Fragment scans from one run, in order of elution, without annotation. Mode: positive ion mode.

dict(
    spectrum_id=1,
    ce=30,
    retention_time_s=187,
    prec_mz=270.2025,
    Mz=np.array([104.1071]),
    intensity=np.array([999])
)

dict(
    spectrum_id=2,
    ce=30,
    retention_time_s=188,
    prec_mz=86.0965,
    Mz=np.array([86.0965, 69.0701]),
    intensity=np.array([999, 69])
)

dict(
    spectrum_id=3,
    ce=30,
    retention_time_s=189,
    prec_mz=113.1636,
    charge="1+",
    Mz=np.array([113.1636, 69.1375]),
    intensity=np.array([999, 249])
)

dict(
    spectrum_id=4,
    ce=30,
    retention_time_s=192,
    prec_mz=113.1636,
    Mz=np.array([70.0654, 67.0545, 95.0489, 70.0289, 57.0702, 71.0497]),
    intensity=np.array([999, 779, 546, 433, 424, 407])
)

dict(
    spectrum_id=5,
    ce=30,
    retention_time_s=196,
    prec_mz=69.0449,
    Mz=np.array([69.0448]),
    intensity=np.array([999])
)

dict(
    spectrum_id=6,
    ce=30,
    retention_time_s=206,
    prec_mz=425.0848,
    Mz=np.array([425.0857, 367.1389, 184.0744]),
    intensity=np.array([999, 122, 115])
)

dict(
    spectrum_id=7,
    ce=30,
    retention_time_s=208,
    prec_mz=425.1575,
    Mz=np.array([425.1560, 184.0742, 367.1372, 220.2061, 112.0755]),
    intensity=np.array([999, 37, 34, 9, 8])
)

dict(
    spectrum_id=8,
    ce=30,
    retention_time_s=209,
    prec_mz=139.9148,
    Mz=np.array([122.0434, 70.0654, 94.0650]),
    intensity=np.array([999, 201, 110])
)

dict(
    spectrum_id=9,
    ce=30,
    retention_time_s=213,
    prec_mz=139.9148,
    Mz=np.array([122.0432]),
    intensity=np.array([999])
)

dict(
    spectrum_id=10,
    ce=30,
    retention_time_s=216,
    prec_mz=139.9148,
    Mz=np.array([94.0650, 112.0760, 101.9838]),
    intensity=np.array([999, 787, 632])
)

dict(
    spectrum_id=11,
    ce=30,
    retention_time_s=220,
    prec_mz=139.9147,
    Mz=np.array([112.0477, 94.0650, 62.9351]),
    intensity=np.array([999, 623, 386])
)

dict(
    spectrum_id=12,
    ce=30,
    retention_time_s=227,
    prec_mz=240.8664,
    Mz=np.array([139.9148]),
    intensity=np.array([999])
)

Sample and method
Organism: Arabidopsis thaliana
Acquired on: Thermo Q Exactive HF hybrid Orbitrap
Sample: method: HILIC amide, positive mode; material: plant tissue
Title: Arabidopsis Nit1 knockout metabolomics
